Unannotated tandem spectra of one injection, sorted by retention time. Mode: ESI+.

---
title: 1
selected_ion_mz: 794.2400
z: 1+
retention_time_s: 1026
mz: [268.9171,281.1791,283.1216,357.2307,358.0664,371.2026,373.0797,374.1616,429.1212,430.1136,431.1860,432.0892,433.1835,446.2089,447.1240,449.0692,503.2150,504.3028,505.1453,506.1840,507.1255,521.2593,522.1657,523.1268,708.7089,744.1346,745.1780,759.2593]
abundance: [2,3,7,3,2,2,9,3,4,4,14,6,4,3,7,8,3,9,20,16,22,5,3,5,2,17,100,29]

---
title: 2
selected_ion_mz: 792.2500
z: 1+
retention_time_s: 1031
mz: [281.0904,283.1092,297.0678,299.0804,355.1044,356.1651,357.0703,371.1123,372.2633,373.1147,429.2051,430.1896,431.1249,445.1382,446.1144,447.1187,503.1189,504.0519,505.1381,519.1375,520.1243,521.2040,630.5941,706.9287,727.0145,742.4261,743.1776,757.2682]
abundance: [9,5,5,3,6,3,10,4,5,3,11,7,14,10,5,13,21,15,40,3,6,11,3,4,6,34,100,38]

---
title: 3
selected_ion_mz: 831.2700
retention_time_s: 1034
mz: [184.2052,387.9987,490.2916,501.3981,559.3912,560.5748,585.3669,613.8915,614.6387,629.5154,630.5273,643.5457,644.5384,673.3030,688.8185,689.6049,701.4716,743.5842,746.3111,770.6415,771.5667,772.5673,773.4616,785.6143,787.5173,795.5698,813.4639,816.0730]
abundance: [18,16,12,13,13,12,12,13,18,28,16,37,27,28,22,15,19,16,27,20,100,28,13,29,13,21,66,23]

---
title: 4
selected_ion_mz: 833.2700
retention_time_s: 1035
mz: [184.1439,248.1942,355.1980,356.1869,357.1797,375.1584,387.1451,499.3914,534.4526,620.5620,631.4045,661.1671,683.5983,688.3250,691.0021,692.5927,703.4852,717.4306,745.5405,746.6495,748.1340,754.5595,773.2275,774.6675,775.4572,798.5698,815.6954,816.5983]
abundance: [26,19,50,30,43,23,20,30,50,41,24,21,22,19,18,24,24,18,43,61,90,22,50,30,31,32,100,51]

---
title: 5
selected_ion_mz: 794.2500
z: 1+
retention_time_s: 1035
mz: [282.1306,373.1985,431.1157,432.2484,447.1447,505.0610,506.1563,507.1948,508.3776,521.3849,522.4288,523.4627,652.5375,690.2801,709.1838,709.7989,727.7905,731.2842,734.8150,736.1443,745.1194,756.5364,757.9373,758.5881,759.3108,775.9080,776.5665,777.5424]
abundance: [6,5,8,9,7,19,16,13,6,7,7,5,6,8,15,6,5,6,6,18,100,7,9,5,16,11,11,5]

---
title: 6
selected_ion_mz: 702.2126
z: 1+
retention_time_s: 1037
mz: [184.0557,237.1282,379.2174,415.4098,497.4862,503.2303,534.3362,547.3534,563.0919,575.2232,578.9213,595.1331,617.0998,617.9797,629.8497,639.1929,642.0737,643.2797,644.2418,651.3550,658.6791,665.8079,666.6381,667.3260,672.3691,683.5923,684.5452,685.4846]
abundance: [34,7,7,7,11,38,7,7,14,9,7,100,28,8,7,7,12,10,8,12,7,11,12,57,8,31,50,47]

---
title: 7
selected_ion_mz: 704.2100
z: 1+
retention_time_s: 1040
mz: [184.0699,341.1405,356.3157,441.1868,557.0264,568.4702,571.4363,579.5164,596.1846,597.2116,605.5289,608.3881,610.7181,619.1738,627.5333,629.6105,630.4288,644.3516,651.1868,653.2771,668.6075,669.2730,685.0220,685.8542,686.6082,687.5547,695.4032,696.1193]
abundance: [65,12,17,20,11,18,12,11,12,92,21,14,11,38,14,12,15,21,15,24,23,32,14,17,36,41,100,51]

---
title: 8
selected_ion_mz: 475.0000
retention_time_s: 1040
mz: [141.1307,149.0905,155.1006,172.1943,221.1210,223.2158,287.9561,289.2448,303.1820,307.2431,317.2231,321.1255,335.2125,352.8623,398.2302,401.3337,415.1788,417.1419,418.3896,419.3220,444.2204,456.1490,457.3766,458.8969,460.0720,463.8417,466.4819,469.1425]
abundance: [94,17,64,9,8,7,8,100,71,43,99,26,34,7,7,15,12,6,33,14,8,16,65,57,31,8,6,8]

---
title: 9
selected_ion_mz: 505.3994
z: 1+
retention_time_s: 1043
mz: [264.2624,283.1011,285.2559,297.2975,335.3290,339.8228,351.2000,401.1009,404.8307,411.3723,417.2505,418.4776,421.2251,425.2108,428.3699,443.3892,445.3568,446.2562,447.2800,451.2106,461.2215,468.8675,469.5759,475.6586,487.3894,488.3412,496.8297,497.4542]
abundance: [10,13,15,10,12,10,18,17,13,11,20,9,20,14,10,28,48,33,37,12,30,26,23,24,83,100,98,30]

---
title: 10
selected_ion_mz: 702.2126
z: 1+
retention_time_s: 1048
mz: [184.0997,227.1348,315.3380,371.4007,415.2813,433.3849,446.1892,459.3031,503.1935,512.3303,556.1395,613.3173,615.6752,616.8908,627.5354,639.3347,642.0125,642.9926,644.1380,653.1611,658.3683,666.5829,667.3926,671.0273,683.5660,684.5332,685.4859,693.6755]
abundance: [15,6,8,6,8,6,8,7,54,7,10,9,7,14,18,7,30,15,28,16,11,10,10,8,47,74,100,9]

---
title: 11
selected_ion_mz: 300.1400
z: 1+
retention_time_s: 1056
mz: [123.0905,138.1804,147.1363,149.0606,179.1005,181.0705,185.1454,193.0410,201.9186,222.2592,229.2469,235.2377,238.9243,240.1098,241.2105,242.0707,243.2101,244.1637,245.8575,253.2580,254.3000,259.1577,266.1255,282.1219,283.1434]
abundance: [3,3,2,4,4,4,3,3,3,3,7,2,2,7,14,6,4,3,3,2,8,4,3,32,100]

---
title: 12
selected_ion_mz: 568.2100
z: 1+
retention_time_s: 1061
mz: [237.0792,238.0795,239.0757,311.0974,313.0956]
abundance: [100,34,55,3,4]

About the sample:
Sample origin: Homo sapiens
Instrument: LTQ Velos ETD
This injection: material: cerebrospinal fluid; clinical group: reference population, no known metabolic disease; method: LC-MS/MS lipidomics, positive mode
Data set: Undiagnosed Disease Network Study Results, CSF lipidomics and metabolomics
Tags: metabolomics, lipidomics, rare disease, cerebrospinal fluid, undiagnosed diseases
